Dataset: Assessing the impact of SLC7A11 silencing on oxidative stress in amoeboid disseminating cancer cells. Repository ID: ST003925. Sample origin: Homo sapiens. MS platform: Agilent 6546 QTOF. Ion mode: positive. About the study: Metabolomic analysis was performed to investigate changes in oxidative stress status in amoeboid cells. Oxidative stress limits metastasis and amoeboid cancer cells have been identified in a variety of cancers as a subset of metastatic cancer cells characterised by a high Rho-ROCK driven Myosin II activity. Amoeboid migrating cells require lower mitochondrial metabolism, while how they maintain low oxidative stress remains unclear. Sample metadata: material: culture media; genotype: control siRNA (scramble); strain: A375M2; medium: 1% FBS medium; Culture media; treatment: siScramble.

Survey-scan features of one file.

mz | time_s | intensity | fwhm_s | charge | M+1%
124.075 | 415 | 3.2e5 | 4 | 1 | 9
229.153 | 415 | 1.5e5 | 5 | 1 | 13
314.205 | 415 | 8.8e4 | 5 | 1 | 18
106.064 | 415 | 8.4e4 | 4 | - | -
171.112 | 415 | 7.1e4 | 4 | 1 | 13
204.133 | 415 | 5.9e4 | 6 | 1 | 9
112.050 | 415 | 5.2e4 | 5 | - | -
202.179 | 415 | 5.0e4 | 4 | - | -
123.067 | 415 | 3.9e4 | 4 | - | -
300.165 | 416 | 3.1e6 | 5 | 1 | 15
195.111 | 416 | 3.4e5 | 5 | 1 | 12
241.153 | 416 | 8.9e4 | 8 | 1 | 14
241.117 | 416 | 7.4e4 | 5 | 1 | 16
130.096 | 416 | 4.5e4 | 4 | - | -
169.096 | 417 | 6.3e4 | 10 | - | -
174.123 | 417 | 4.4e4 | 5 | - | -
231.096 | 417 | 3.9e4 | 4 | - | -
198.086 | 418 | 1.6e6 | 4 | 1 | 9
138.065 | 418 | 6.4e5 | 4 | 1 | 7
180.075 | 418 | 1.7e5 | 4 | 1 | 10
185.091 | 418 | 1.0e5 | 5 | 1 | 11
565.216 | 418 | 7.7e4 | 6 | 1 | 26
209.091 | 419 | 2.3e6 | 6 | 1 | 12
255.096 | 419 | 1.5e6 | 6 | 1 | 13
272.122 | 419 | 1.1e6 | 6 | 1 | 13
130.049 | 419 | 7.5e5 | 6 | 1 | 6
126.054 | 419 | 6.6e5 | 6 | 1 | 7
226.117 | 419 | 6.5e5 | 6 | 1 | 10
181.096 | 419 | 4.2e5 | 6 | 1 | 11
156.064 | 419 | 3.3e5 | 6 | 1 | 9
156.075 | 419 | 1.4e5 | 11 | 1 | 8
110.059 | 419 | 1.2e5 | 6 | 1 | 7
227.101 | 419 | 9.9e4 | 6 | 1 | 13
581.184 | 419 | 9.8e4 | 6 | 1 | 29
143.080 | 419 | 6.3e4 | 6 | 1 | 7
757.146 | 419 | 4.9e4 | 5 | 1 | 33
128.070 | 419 | 4.7e4 | 6 | 1 | 8
852.298 | 419 | 4.0e4 | 4 | 1 | 43
486.032 | 420 | 6.8e4 | 7 | 1 | 17
281.123 | 421 | 3.4e6 | 6 | 1 | 15
235.117 | 421 | 2.3e6 | 7 | 1 | 14
109.063 | 421 | 2.6e5 | 7 | - | -
162.065 | 421 | 8.7e4 | 7 | 1 | 10
237.131 | 421 | 4.9e4 | 6 | 1 | 14
136.075 | 422 | 7.6e5 | 4 | 1 | 9
123.043 | 422 | 4.7e5 | 4 | 1 | 9
110.070 | 422 | 2.5e5 | 7 | 1 | 7
119.048 | 422 | 2.3e5 | 4 | 1 | 12
303.104 | 422 | 2.0e5 | 6 | 1 | 16
165.053 | 422 | 1.6e5 | 5 | 1 | 11
182.080 | 422 | 9.0e4 | 5 | 1 | 12
147.043 | 422 | 8.6e4 | 4 | 1 | 13
121.064 | 422 | 5.5e4 | 4 | - | -
170.091 | 422 | 4.2e4 | 4 | - | -
107.048 | 422 | 3.9e4 | 4 | - | -
211.106 | 425 | 5.0e5 | 5 | 1 | 12
279.093 | 425 | 2.7e5 | 4 | 1 | 15
257.111 | 425 | 2.0e5 | 5 | 1 | 16
323.130 | 425 | 9.9e4 | 5 | 1 | 14
193.096 | 425 | 8.9e4 | 5 | - | -
301.142 | 425 | 8.2e4 | 9 | 1 | 14
346.010 | 425 | 6.8e4 | 12 | - | -
314.180 | 425 | 6.5e4 | 12 | 1 | 17
432.235 | 425 | 5.8e4 | 8 | 1 | 26
328.098 | 425 | 4.6e4 | 5 | 1 | 17
239.101 | 425 | 3.9e4 | 5 | - | -
366.076 | 426 | 2.2e5 | 5 | 1 | 17
388.058 | 426 | 1.7e5 | 5 | 1 | 16
245.057 | 426 | 4.9e4 | 5 | - | -
294.104 | 427 | 2.5e6 | 7 | 1 | 13
565.218 | 427 | 6.7e4 | 5 | 1 | 29
277.078 | 427 | 4.1e4 | 9 | 1 | 13
310.075 | 427 | 3.9e4 | 7 | 1 | 14
276.142 | 428 | 6.0e4 | 14 | 1 | 15
441.162 | 428 | 4.3e4 | 6 | 1 | 18
316.086 | 429 | 7.3e4 | 7 | 1 | 15
281.159 | 430 | 8.4e4 | 4 | - | -
552.139 | 430 | 4.5e4 | 7 | 1 | 28
303.104 | 431 | 2.6e5 | 5 | 1 | 15
295.138 | 433 | 1.1e6 | 6 | 1 | 15
249.133 | 433 | 3.9e5 | 5 | 1 | 15
317.119 | 433 | 6.5e4 | 6 | 1 | 17
124.086 | 433 | 4.0e4 | 6 | - | -
123.078 | 433 | 3.9e4 | 6 | - | -
245.111 | 434 | 7.6e5 | 12 | 1 | 11
211.106 | 434 | 6.9e5 | 5 | 1 | 11
257.111 | 434 | 2.8e5 | 6 | 1 | 12
279.093 | 434 | 2.7e5 | 7 | 1 | 15
193.096 | 434 | 1.4e5 | 6 | 1 | 13
245.057 | 434 | 1.3e5 | 5 | 1 | 12
239.101 | 434 | 8.5e4 | 6 | 1 | 16
366.076 | 435 | 7.6e5 | 5 | 1 | 16
388.058 | 435 | 2.9e5 | 6 | 1 | 17
199.052 | 435 | 8.9e4 | 5 | 1 | 12
132.101 | 436 | 1.6e5 | 20 | 1 | 8
301.141 | 437 | 5.0e4 | 5 | - | -
218.137 | 438 | 4.5e5 | 6 | 1 | 12
328.196 | 438 | 3.5e5 | 7 | 1 | 18
159.064 | 438 | 6.8e4 | 6 | - | -
370.126 | 438 | 4.6e4 | 6 | 1 | 20
267.093 | 439 | 9.2e5 | 11 | 1 | 12
289.075 | 439 | 1.1e5 | 6 | 1 | 12
198.952 | 439 | 7.2e4 | 27 | - | -
220.933 | 439 | 5.1e4 | 9 | - | -
459.021 | 440 | 7.9e4 | 13 | 1 | 14
199.106 | 441 | 1.6e6 | 12 | 1 | 10
181.096 | 441 | 7.4e5 | 12 | 1 | 10
100.075 | 441 | 4.0e5 | 11 | 1 | 5
171.111 | 441 | 2.2e5 | 11 | 1 | 10
183.111 | 441 | 7.2e4 | 12 | - | -
157.096 | 441 | 4.2e4 | 11 | - | -
299.119 | 442 | 1.5e5 | 5 | 1 | 15
247.073 | 443 | 5.1e5 | 6 | - | -
209.091 | 443 | 3.8e5 | 5 | 1 | 12
126.054 | 443 | 3.6e5 | 16 | 1 | 9
227.101 | 443 | 3.1e5 | 11 | 1 | 13
255.096 | 443 | 1.8e5 | 5 | 1 | 18
184.041 | 443 | 1.6e5 | 15 | 1 | 9
295.088 | 443 | 1.4e5 | 5 | 1 | 15
202.052 | 443 | 1.3e5 | 16 | - | -
273.106 | 443 | 1.2e5 | 5 | 1 | 13
197.127 | 443 | 8.7e4 | 4 | 1 | 12
130.049 | 443 | 8.3e4 | 8 | 1 | 7
128.070 | 443 | 7.9e4 | 16 | 1 | 8
110.059 | 443 | 4.4e4 | 9 | 1 | 8
241.117 | 444 | 6.5e5 | 12 | 1 | 12
156.064 | 444 | 5.5e4 | 6 | - | -
195.111 | 445 | 3.0e6 | 12 | 1 | 12
181.104 | 445 | 4.6e4 | 8 | - | -
167.080 | 446 | 4.0e4 | 13 | 1 | 14
165.030 | 446 | 3.9e4 | 7 | - | -
218.137 | 447 | 1.3e5 | 5 | 1 | 12
204.038 | 447 | 1.1e5 | 6 | 1 | 7
285.079 | 449 | 6.7e4 | 9 | 1 | 15
263.098 | 450 | 2.5e6 | 11 | 1 | 14
265.090 | 450 | 6.0e4 | 4 | 1 | 11
503.207 | 450 | 4.2e4 | 11 | 1 | 28
232.076 | 450 | 4.0e4 | 5 | - | -
423.097 | 451 | 3.7e4 | 7 | 1 | 18
376.145 | 452 | 8.9e5 | 8 | 1 | 18
230.046 | 452 | 8.3e5 | 13 | 1 | 11
201.068 | 452 | 4.1e5 | 13 | 1 | 11
354.164 | 452 | 3.8e5 | 8 | 1 | 19
158.026 | 452 | 2.9e5 | 9 | 1 | 9
212.036 | 452 | 1.6e5 | 12 | 1 | 12
113.005 | 452 | 1.3e5 | 12 | 1 | 7
255.096 | 452 | 1.1e5 | 7 | 1 | 15
269.055 | 452 | 7.5e4 | 22 | 1 | 14
248.076 | 452 | 5.8e4 | 16 | - | -
729.301 | 452 | 5.3e4 | 4 | 1 | 36
156.064 | 452 | 4.2e4 | 6 | - | -
209.090 | 453 | 3.2e5 | 6 | 1 | 13
322.135 | 453 | 2.4e5 | 5 | 1 | 17
295.088 | 453 | 2.2e5 | 6 | 1 | 14
273.106 | 453 | 1.0e5 | 6 | 1 | 14
313.080 | 453 | 7.0e4 | 10 | 1 | 16
300.153 | 453 | 5.5e4 | 7 | 1 | 18
487.015 | 453 | 4.3e4 | 6 | 1 | 13
265.127 | 454 | 1.1e5 | 5 | 1 | 12
167.091 | 454 | 3.9e4 | 5 | 1 | 10
177.101 | 454 | 3.8e4 | 8 | 1 | 14
279.089 | 455 | 7.5e4 | 5 | 1 | 14
122.095 | 455 | 5.0e4 | 6 | - | -
160.074 | 456 | 1.1e6 | 5 | 1 | 12
132.080 | 456 | 8.4e4 | 5 | 1 | 10
115.053 | 456 | 4.2e4 | 5 | 1 | 12
130.064 | 457 | 1.9e5 | 5 | 1 | 11
143.072 | 457 | 4.8e4 | 5 | 1 | 17
328.098 | 460 | 4.2e5 | 13 | 1 | 14
276.142 | 460 | 1.1e5 | 5 | 1 | 15
257.055 | 460 | 9.5e4 | 12 | 1 | 12
247.127 | 460 | 3.8e4 | 5 | 1 | 19
214.916 | 463 | 1.4e5 | 31 | - | -
196.906 | 463 | 1.1e5 | 29 | 1 | 2
295.124 | 463 | 7.0e4 | 9 | 1 | 15
158.959 | 463 | 6.7e4 | 22 | - | -
390.879 | 463 | 4.9e4 | 30 | - | -
397.206 | 465 | 1.7e6 | 6 | 1 | 21
419.187 | 465 | 5.1e5 | 6 | 1 | 21
209.127 | 465 | 4.6e5 | 6 | 1 | 13
118.920 | 465 | 7.2e4 | 27 | - | -
176.970 | 465 | 4.7e4 | 19 | - | -
120.043 | 466 | 6.3e4 | 5 | 1 | 11
552.139 | 468 | 1.9e5 | 5 | 1 | 24
277.077 | 469 | 5.5e4 | 27 | - | -
310.126 | 469 | 4.0e4 | 9 | - | -
264.143 | 470 | 2.1e5 | 5 | 1 | 15
273.057 | 470 | 3.9e4 | 8 | 1 | 13
195.111 | 471 | 1.7e6 | 9 | 1 | 11
263.098 | 471 | 6.9e5 | 5 | 1 | 12
241.117 | 471 | 4.5e5 | 8 | 1 | 15
137.045 | 473 | 5.8e4 | 8 | 1 | 8
285.080 | 474 | 3.8e4 | 8 | 1 | 15
120.080 | 475 | 1.3e7 | 13 | 1 | 11
103.053 | 475 | 4.2e6 | 13 | 1 | 10
107.048 | 475 | 8.6e5 | 11 | 1 | 8
166.085 | 475 | 7.4e5 | 10 | 1 | 11
105.044 | 475 | 6.8e5 | 11 | 1 | 7
131.048 | 475 | 2.9e5 | 11 | 1 | 11
188.067 | 475 | 2.7e5 | 9 | 1 | 11
105.069 | 475 | 1.5e5 | 13 | - | -
102.045 | 475 | 1.4e5 | 11 | - | -
369.109 | 475 | 1.0e5 | 9 | 1 | 23
149.058 | 475 | 9.3e4 | 11 | - | -
534.187 | 475 | 6.2e4 | 9 | 1 | 30
204.040 | 475 | 4.9e4 | 9 | 1 | 11
118.064 | 476 | 1.3e5 | 11 | - | -
379.994 | 477 | 9.6e4 | 12 | 1 | 14
552.138 | 477 | 8.3e4 | 6 | 1 | 26
574.120 | 477 | 5.2e4 | 6 | 1 | 25
119.072 | 478 | 1.7e5 | 12 | - | -
121.064 | 478 | 9.2e4 | 12 | - | -
210.048 | 478 | 6.7e4 | 10 | - | -
204.032 | 478 | 3.9e4 | 10 | 1 | 11
103.076 | 479 | 1.4e5 | 9 | - | -
242.098 | 481 | 3.8e6 | 9 | 1 | 11
220.116 | 481 | 1.3e6 | 5 | 1 | 10
461.207 | 481 | 3.0e5 | 6 | 1 | 23
202.106 | 481 | 2.6e5 | 5 | 1 | 11
184.095 | 481 | 1.6e5 | 5 | 1 | 12
264.080 | 481 | 1.0e5 | 6 | 1 | 12
423.141 | 481 | 6.9e4 | 5 | 1 | 20
258.070 | 481 | 6.6e4 | 4 | - | -
483.188 | 481 | 5.2e4 | 5 | 1 | 23
124.075 | 481 | 4.7e4 | 5 | - | -
434.025 | 482 | 7.5e4 | 9 | 1 | 15
477.172 | 482 | 6.9e4 | 4 | 1 | 20
211.142 | 487 | 1.8e5 | 5 | 1 | 12
376.145 | 487 | 4.6e4 | 10 | 1 | 21
302.194 | 490 | 9.9e4 | 7 | 1 | 16
269.054 | 490 | 9.2e4 | 6 | 1 | 13
202.015 | 490 | 4.5e4 | 5 | 1 | 7
354.163 | 491 | 7.7e4 | 11 | 1 | 21
295.127 | 494 | 1.5e6 | 9 | 1 | 15
277.116 | 494 | 4.1e5 | 9 | 1 | 17
259.106 | 494 | 3.2e5 | 8 | 1 | 18
433.135 | 496 | 3.0e5 | 13 | 1 | 20
455.117 | 496 | 6.9e4 | 7 | 1 | 21
304.094 | 496 | 5.1e4 | 6 | - | -
196.906 | 499 | 1.2e5 | 42 | - | -
232.153 | 501 | 5.3e5 | 13 | 1 | 12
173.079 | 501 | 8.6e4 | 9 | 1 | 10
214.916 | 502 | 1.6e5 | 42 | - | -
118.920 | 504 | 7.9e4 | 41 | - | -
158.959 | 504 | 7.0e4 | 42 | - | -
261.129 | 505 | 1.1e5 | 8 | 1 | 13
327.152 | 506 | 8.0e4 | 7 | 1 | 19
100.111 | 507 | 4.5e4 | 10 | 1 | 11
295.092 | 509 | 1.1e6 | 6 | 1 | 16
442.144 | 509 | 3.1e5 | 6 | 1 | 24
120.043 | 509 | 7.0e4 | 6 | 1 | 14
277.077 | 509 | 6.5e4 | 35 | 1 | 16
148.049 | 509 | 5.7e4 | 6 | - | -
106.039 | 509 | 3.9e4 | 6 | - | -
464.125 | 510 | 2.5e5 | 6 | 1 | 25
176.055 | 510 | 1.1e5 | 6 | - | -
883.279 | 510 | 6.1e4 | 5 | 1 | 48
656.053 | 510 | 3.9e4 | 6 | 1 | 25
480.092 | 510 | 3.8e4 | 6 | 1 | 22
209.127 | 512 | 3.9e4 | 7 | 1 | 12
176.970 | 518 | 5.3e4 | 41 | - | -
295.127 | 519 | 4.8e5 | 4 | 1 | 15
152.069 | 519 | 1.4e5 | 5 | 1 | 10
134.059 | 519 | 4.6e4 | 4 | 1 | 11
236.898 | 520 | 4.0e4 | 42 | - | -
184.074 | 521 | 8.3e4 | 5 | 1 | 13
202.085 | 521 | 7.3e4 | 4 | 1 | 14
393.971 | 525 | 7.5e4 | 5 | 1 | 11
180.062 | 526 | 5.0e6 | 11 | 1 | 9
242.032 | 526 | 2.8e5 | 11 | 1 | 11
226.054 | 526 | 1.1e5 | 11 | 1 | 23
124.990 | 526 | 1.0e5 | 11 | 1 | 6
305.155 | 526 | 7.8e4 | 6 | 1 | 18
112.038 | 526 | 5.7e4 | 11 | - | -
356.011 | 526 | 4.4e4 | 11 | 1 | 24
353.979 | 526 | 4.3e4 | 11 | 1 | 16
408.167 | 527 | 5.0e5 | 5 | - | -
371.989 | 527 | 2.2e5 | 11 | 1 | 10
196.026 | 527 | 1.6e5 | 9 | 1 | 9
177.053 | 527 | 1.4e5 | 8 | 2 | 21
399.104 | 527 | 7.7e4 | 10 | - | -
249.059 | 527 | 3.9e4 | 9 | 1 | 15
113.022 | 528 | 1.4e6 | 12 | 1 | 6
126.054 | 529 | 2.6e6 | 10 | 1 | 7
188.069 | 530 | 5.1e6 | 7 | 1 | 13
205.096 | 530 | 1.3e6 | 7 | 1 | 12
146.059 | 530 | 1.3e6 | 8 | 1 | 10
144.080 | 530 | 8.8e5 | 8 | 1 | 11
143.072 | 530 | 5.2e5 | 8 | - | -
132.080 | 530 | 4.9e5 | 8 | 1 | 12
159.090 | 530 | 4.9e5 | 8 | 1 | 13
158.080 | 530 | 4.9e5 | 7 | - | -
115.053 | 530 | 4.0e5 | 8 | 1 | 12
170.059 | 530 | 3.1e5 | 8 | 1 | 13
142.064 | 530 | 2.9e5 | 8 | - | -
130.064 | 530 | 2.1e5 | 8 | 1 | 13
409.183 | 530 | 1.1e5 | 4 | 1 | 29
117.069 | 530 | 8.1e4 | 8 | - | -
227.077 | 530 | 7.5e4 | 7 | 1 | 14
116.048 | 530 | 5.2e4 | 8 | - | -
384.137 | 530 | 3.9e4 | 8 | 1 | 36
118.064 | 531 | 9.1e5 | 8 | 1 | 9
117.056 | 531 | 3.5e5 | 8 | - | -
400.114 | 531 | 9.3e4 | 9 | - | -
160.074 | 531 | 6.6e4 | 7 | 1 | 10
141.056 | 531 | 4.7e4 | 6 | - | -
406.169 | 533 | 1.6e5 | 7 | 1 | 22
197.127 | 539 | 1.2e7 | 8 | 1 | 13
287.096 | 539 | 3.6e5 | 6 | 1 | 14
457.041 | 539 | 1.0e5 | 8 | 1 | 15
169.132 | 539 | 8.0e4 | 8 | 1 | 13
215.137 | 539 | 8.0e4 | 8 | 1 | 12
155.117 | 539 | 7.7e4 | 8 | 1 | 9
281.079 | 539 | 5.9e4 | 8 | 1 | 11
523.203 | 539 | 5.3e4 | 6 | 1 | 30
551.202 | 539 | 4.3e4 | 6 | 1 | 32
243.132 | 540 | 9.3e5 | 8 | 1 | 13
265.113 | 540 | 2.7e5 | 7 | 1 | 14
143.080 | 540 | 7.5e4 | 8 | - | -
196.906 | 544 | 1.0e5 | 16 | - | -
349.181 | 544 | 9.1e4 | 6 | 1 | 20
118.920 | 544 | 7.0e4 | 14 | - | -
176.970 | 544 | 4.5e4 | 10 | - | -
158.959 | 545 | 5.8e4 | 11 | - | -
212.087 | 546 | 8.2e4 | 4 | 1 | 10
127.038 | 547 | 7.4e4 | 6 | 1 | 8
188.028 | 550 | 3.8e5 | 7 | 1 | 7
379.954 | 550 | 6.4e4 | 7 | 1 | 9
353.066 | 550 | 5.7e4 | 5 | 1 | 15
126.054 | 551 | 2.6e6 | 9 | 1 | 7
166.046 | 551 | 7.9e5 | 8 | 1 | 7
325.068 | 551 | 4.4e5 | 6 | 1 | 14
138.021 | 551 | 1.9e5 | 8 | 1 | 8
309.091 | 551 | 1.6e5 | 6 | 1 | 28
221.112 | 551 | 1.3e5 | 6 | 1 | 23
357.973 | 551 | 1.1e5 | 8 | 1 | 8
182.011 | 551 | 7.8e4 | 8 | 1 | 6
237.089 | 551 | 6.7e4 | 6 | 1 | 13
220.933 | 551 | 5.9e4 | 9 | - | -
249.155 | 551 | 4.1e4 | 15 | 1 | 18
144.064 | 552 | 1.4e5 | 8 | 1 | 7
488.130 | 553 | 6.2e4 | 6 | 1 | 24
345.103 | 553 | 4.2e4 | 10 | 1 | 19
307.126 | 556 | 1.0e6 | 9 | 1 | 17
261.121 | 557 | 2.0e6 | 8 | 1 | 16
135.067 | 557 | 6.2e5 | 9 | 1 | 9
329.108 | 557 | 3.2e5 | 7 | 1 | 16
165.053 | 557 | 2.0e5 | 8 | - | -
180.061 | 557 | 1.4e5 | 8 | 1 | 10
123.043 | 557 | 1.3e5 | 9 | 1 | 8
107.048 | 557 | 1.3e5 | 8 | - | -
134.059 | 557 | 6.9e4 | 8 | - | -
119.048 | 557 | 5.6e4 | 9 | 1 | 14
521.035 | 557 | 5.4e4 | 9 | 1 | 22
351.090 | 557 | 3.8e4 | 10 | 1 | 18
311.155 | 558 | 8.5e4 | 5 | 1 | 20
408.167 | 559 | 1.2e5 | 6 | 1 | 23
393.206 | 560 | 1.0e5 | 6 | 1 | 19
138.021 | 562 | 1.4e5 | 7 | - | -
357.973 | 562 | 7.0e4 | 6 | 1 | 9
188.028 | 563 | 2.2e5 | 6 | 1 | 8
325.068 | 563 | 1.3e5 | 5 | 1 | 14
309.090 | 563 | 5.5e4 | 5 | 1 | 25
182.011 | 563 | 5.5e4 | 6 | 1 | 8
221.111 | 563 | 5.5e4 | 5 | 1 | 26
379.954 | 563 | 4.2e4 | 6 | 1 | 8
399.124 | 566 | 1.1e5 | 5 | 1 | 20
377.142 | 567 | 2.4e5 | 5 | 1 | 23
246.168 | 567 | 2.2e5 | 6 | 1 | 15
187.095 | 567 | 4.0e4 | 5 | 1 | 17
329.108 | 569 | 1.5e6 | 8 | 1 | 18
107.048 | 570 | 1.4e5 | 9 | - | -
311.155 | 570 | 5.5e4 | 5 | - | -
521.036 | 570 | 5.3e4 | 10 | 1 | 20
261.121 | 571 | 2.3e6 | 9 | 1 | 18
307.126 | 571 | 7.5e5 | 9 | 1 | 16
135.067 | 571 | 6.7e5 | 9 | 1 | 9
165.053 | 571 | 1.4e5 | 9 | - | -
123.043 | 571 | 8.5e4 | 9 | 1 | 9
351.090 | 571 | 7.6e4 | 9 | 1 | 16
134.059 | 571 | 7.4e4 | 9 | - | -
119.048 | 571 | 4.8e4 | 9 | - | -
372.119 | 571 | 4.6e4 | 6 | 1 | 16
635.226 | 571 | 4.1e4 | 9 | 1 | 35
120.043 | 571 | 4.0e4 | 9 | - | -
197.127 | 574 | 1.0e7 | 8 | 1 | 12
243.132 | 574 | 3.7e5 | 8 | 1 | 13
437.232 | 574 | 9.3e4 | 6 | 1 | 19
155.117 | 574 | 5.8e4 | 8 | 1 | 11
143.080 | 574 | 4.8e4 | 8 | - | -
281.079 | 574 | 4.1e4 | 7 | 1 | 16
265.114 | 575 | 1.1e6 | 8 | 1 | 12
287.096 | 575 | 4.3e5 | 6 | 1 | 13
169.132 | 575 | 5.7e4 | 8 | 1 | 11
457.041 | 575 | 5.4e4 | 7 | 1 | 18
793.325 | 575 | 5.2e4 | 4 | 1 | 33
551.202 | 575 | 3.9e4 | 5 | 1 | 23
319.067 | 576 | 7.5e4 | 6 | 1 | 15
181.096 | 577 | 1.3e6 | 7 | 1 | 10
229.099 | 577 | 9.7e5 | 7 | 1 | 11
